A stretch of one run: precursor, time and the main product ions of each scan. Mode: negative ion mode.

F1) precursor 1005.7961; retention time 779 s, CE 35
120.151 3
121.974 3
199.873 5
260.726 4
294.113 4
362.804 5
476.772 5
546.935 5
607.175 5
941.781 100

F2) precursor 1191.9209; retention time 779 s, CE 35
272.200 20
416.304 21
436.339 20
578.103 23
586.400 22
609.327 21
1015.821 50
1031.519 20
1057.869 100
1145.382 23

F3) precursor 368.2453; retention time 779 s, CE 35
156.951 23
207.239 25
224.076 66
235.220 25
296.097 64
324.091 100
356.091 26
359.689 27

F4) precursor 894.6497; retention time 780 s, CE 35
163.000 75
298.205 81
406.216 81
408.733 86
438.874 87
628.819 94
646.036 89
649.172 89
657.577 97
775.706 100

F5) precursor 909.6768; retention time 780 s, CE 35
122.069 71
201.158 74
208.821 82
220.181 73
333.160 71
384.263 82
477.861 100
629.843 78
699.074 79
815.649 77

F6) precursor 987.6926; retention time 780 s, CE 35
112.985 3
687.485 3
941.780 100

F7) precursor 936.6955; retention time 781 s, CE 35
196.228 88
284.115 80
339.703 94
402.231 82
470.677 86
532.483 82
630.896 81
739.896 100
752.504 88
908.882 97

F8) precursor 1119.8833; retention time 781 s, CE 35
185.047 4
223.897 4
564.309 4
753.506 4
761.770 5
764.359 5
796.387 4
816.613 4
941.779 100
1055.862 8

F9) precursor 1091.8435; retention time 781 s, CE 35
103.075 44
156.103 67
291.759 87
397.850 100
398.986 91
541.651 74
1024.675 88

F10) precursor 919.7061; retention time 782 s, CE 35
741.604 20
742.606 100
874.702 48

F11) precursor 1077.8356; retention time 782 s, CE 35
149.141 9
170.799 8
171.062 9
234.233 10
297.799 11
382.207 10
491.263 9
941.780 17
942.783 100
946.893 10

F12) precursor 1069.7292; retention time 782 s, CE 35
116.139 10
128.954 13
231.748 18
279.093 20
340.720 18
596.032 17
644.511 19
891.623 100
933.667 59
1023.731 65

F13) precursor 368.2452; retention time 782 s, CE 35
64.007 21
224.075 30
296.097 42
324.092 100

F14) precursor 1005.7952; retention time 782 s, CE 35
153.182 3
216.053 5
391.145 5
556.249 5
653.436 5
941.781 100

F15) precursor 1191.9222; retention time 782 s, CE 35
173.005 10
206.030 11
285.181 13
289.974 12
328.934 12
468.413 14
468.838 16
997.794 16
1013.819 100
1055.867 97

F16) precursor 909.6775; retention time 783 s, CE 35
140.117 69
240.184 92
253.750 78
253.767 78
326.904 85
328.050 100
468.355 81
469.337 89
642.343 95
667.294 95

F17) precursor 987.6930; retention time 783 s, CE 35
112.985 3
687.480 3
941.780 100

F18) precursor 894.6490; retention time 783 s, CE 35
121.880 60
148.178 61
154.050 66
195.194 77
256.990 79
295.734 90
476.033 96
620.760 91
839.629 100

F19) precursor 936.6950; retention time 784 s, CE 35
133.076 67
157.000 63
194.115 67
229.260 67
311.973 83
351.272 83
379.387 100
669.767 96
874.219 85
876.096 90

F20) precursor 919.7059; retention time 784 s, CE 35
610.510 3
741.604 22
742.606 100
874.703 46

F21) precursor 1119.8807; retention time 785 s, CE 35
172.938 4
189.227 4
235.750 4
266.888 5
370.757 5
415.293 5
941.780 100
941.884 6
1055.864 10

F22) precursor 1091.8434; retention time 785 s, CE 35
122.033 64
129.915 69
163.211 93
184.898 83
198.040 89
291.066 92
522.224 100

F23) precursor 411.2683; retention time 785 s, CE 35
94.898 75
127.057 86
158.978 96
302.188 100
352.809 76
362.790 93
403.077 84

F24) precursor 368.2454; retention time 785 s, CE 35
122.120 35
184.095 30
224.076 46
263.778 33
324.093 100

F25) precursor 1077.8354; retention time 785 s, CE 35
106.092 4
127.010 4
135.848 5
287.088 6
402.903 6
584.423 6
781.810 7
941.781 100
1013.819 14

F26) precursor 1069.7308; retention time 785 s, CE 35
247.947 21
385.335 22
554.800 21
716.994 23
759.525 24
801.571 26
891.623 100
933.667 49
943.784 32
1023.735 77

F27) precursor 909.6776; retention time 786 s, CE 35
122.108 76
145.054 59
224.904 72
241.806 71
285.087 95
376.911 85
427.720 87
709.580 83
777.658 76
874.704 100

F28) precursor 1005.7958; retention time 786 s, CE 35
122.046 6
136.900 5
139.980 5
184.787 6
267.843 7
293.991 7
551.991 8
717.676 7
941.779 100

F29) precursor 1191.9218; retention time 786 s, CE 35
262.878 13
477.185 13
553.721 12
598.240 13
631.417 12
875.120 12
998.788 27
1014.821 100
1056.867 99
1133.882 15

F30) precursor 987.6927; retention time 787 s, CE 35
112.985 4
687.485 4
923.768 4
941.779 100

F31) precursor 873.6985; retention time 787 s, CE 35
107.131 32
112.985 62
213.180 38
256.146 43
279.280 50
316.283 49
329.748 45
478.174 51
515.079 53
741.605 100

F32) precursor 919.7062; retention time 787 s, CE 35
610.510 3
741.604 20
742.606 100
874.702 43

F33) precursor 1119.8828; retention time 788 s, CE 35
122.137 3
156.833 3
241.729 4
259.176 3
280.283 4
327.680 4
523.314 4
941.780 100
1055.866 8

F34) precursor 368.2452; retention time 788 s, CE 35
69.082 24
90.925 24
123.923 26
164.210 22
184.099 24
199.045 40
224.076 51
296.097 41
316.335 27
324.092 100

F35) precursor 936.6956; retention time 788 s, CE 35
106.131 71
120.041 56
123.965 61
127.115 78
147.845 70
222.938 79
289.193 93
429.081 90
436.447 100
829.875 100

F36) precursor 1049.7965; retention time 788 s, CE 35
122.139 60
129.982 63
224.171 85
346.900 100
380.159 90

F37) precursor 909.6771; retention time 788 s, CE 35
176.870 73
236.900 89
280.042 73
319.347 78
398.468 70
557.992 79
565.361 90
584.308 80
730.991 84
879.348 100

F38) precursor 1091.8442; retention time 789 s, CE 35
127.858 58
205.262 77
487.156 68
517.974 79
600.342 100
764.030 78
836.269 89

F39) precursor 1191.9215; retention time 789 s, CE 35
167.215 8
201.932 10
480.140 13
513.913 10
520.831 10
719.342 13
997.791 16
1013.820 100
1055.866 62
1131.877 11

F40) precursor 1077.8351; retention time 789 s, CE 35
142.901 4
155.950 4
259.768 5
332.042 5
339.082 5
562.879 4
634.698 5
727.145 6
941.780 100
1013.818 14

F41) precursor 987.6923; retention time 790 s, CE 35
112.985 4
687.486 5
923.768 4
941.779 100

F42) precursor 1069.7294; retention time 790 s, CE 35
197.935 20
289.820 17
339.214 19
380.847 21
527.902 19
786.179 22
891.619 100
933.665 67
941.783 50
1023.733 94

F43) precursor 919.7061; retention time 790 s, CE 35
610.509 3
741.604 21
742.606 100
874.702 39

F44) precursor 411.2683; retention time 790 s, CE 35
78.673 19
78.918 29
102.843 19
130.479 22
173.409 100
219.085 18
296.828 20

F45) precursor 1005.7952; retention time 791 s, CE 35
101.945 6
161.172 9
174.931 9
313.068 11
361.829 9
941.781 100
972.732 12

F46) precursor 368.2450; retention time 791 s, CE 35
165.984 54
190.892 42
224.076 64
296.098 64
300.216 46
324.092 100

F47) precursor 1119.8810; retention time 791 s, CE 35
157.027 3
170.058 3
246.856 3
420.985 4
488.842 4
497.471 3
500.379 3
554.925 4
941.780 100
1055.864 9

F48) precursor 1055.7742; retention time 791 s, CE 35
112.985 79
122.149 66
244.044 71
533.336 82
535.551 86
659.158 90
736.901 79
757.306 88
911.156 76
941.777 100

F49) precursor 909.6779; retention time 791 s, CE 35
95.124 43
99.109 49
136.000 58
517.374 100

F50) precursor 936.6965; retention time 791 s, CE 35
112.962 53
122.142 56
145.014 53
335.414 68
361.870 80
501.650 75
653.126 100

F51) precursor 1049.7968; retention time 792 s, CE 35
122.120 100
130.142 70
157.069 67
162.013 73
210.850 97
236.859 78
330.835 88
429.730 81
542.124 94
942.230 88

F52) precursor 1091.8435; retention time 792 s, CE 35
122.162 100
159.947 71
173.130 99
258.196 82
351.092 79
411.892 83
431.853 87
486.665 86
719.491 89
865.256 88

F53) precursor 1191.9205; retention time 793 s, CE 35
109.070 7
127.091 8
175.170 10
519.541 14
650.699 12
778.987 12
813.555 14
1014.823 100
1056.870 85

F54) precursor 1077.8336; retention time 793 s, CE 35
110.864 3
319.227 6
444.748 5
520.499 5
569.539 6
941.780 100
1013.814 15

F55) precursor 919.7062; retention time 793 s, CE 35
741.604 20
742.606 100
874.702 34

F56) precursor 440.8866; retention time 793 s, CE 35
89.977 10
110.124 11
121.994 11
146.960 30
174.955 100
187.228 9
304.912 89

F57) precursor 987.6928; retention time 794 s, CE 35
112.985 3
687.484 4
941.781 100

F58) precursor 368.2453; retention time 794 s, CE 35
61.074 36
81.940 42
163.193 36
224.076 80
239.240 37
244.084 42
296.096 80
324.092 100

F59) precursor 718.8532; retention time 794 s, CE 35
103.960 31
129.153 26
174.956 100
244.299 27
373.864 34
378.690 29
378.921 45
672.364 34

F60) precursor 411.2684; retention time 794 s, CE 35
78.918 100
86.000 47
126.893 45
351.243 53
381.399 55

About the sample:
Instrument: Obitrap ID-X Tribrid
Study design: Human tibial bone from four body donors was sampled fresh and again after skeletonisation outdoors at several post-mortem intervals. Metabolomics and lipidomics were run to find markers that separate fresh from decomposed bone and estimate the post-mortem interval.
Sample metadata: run type: pooled QC; method: HILIC, negative ESI, metabolomics; material: Bone
Study: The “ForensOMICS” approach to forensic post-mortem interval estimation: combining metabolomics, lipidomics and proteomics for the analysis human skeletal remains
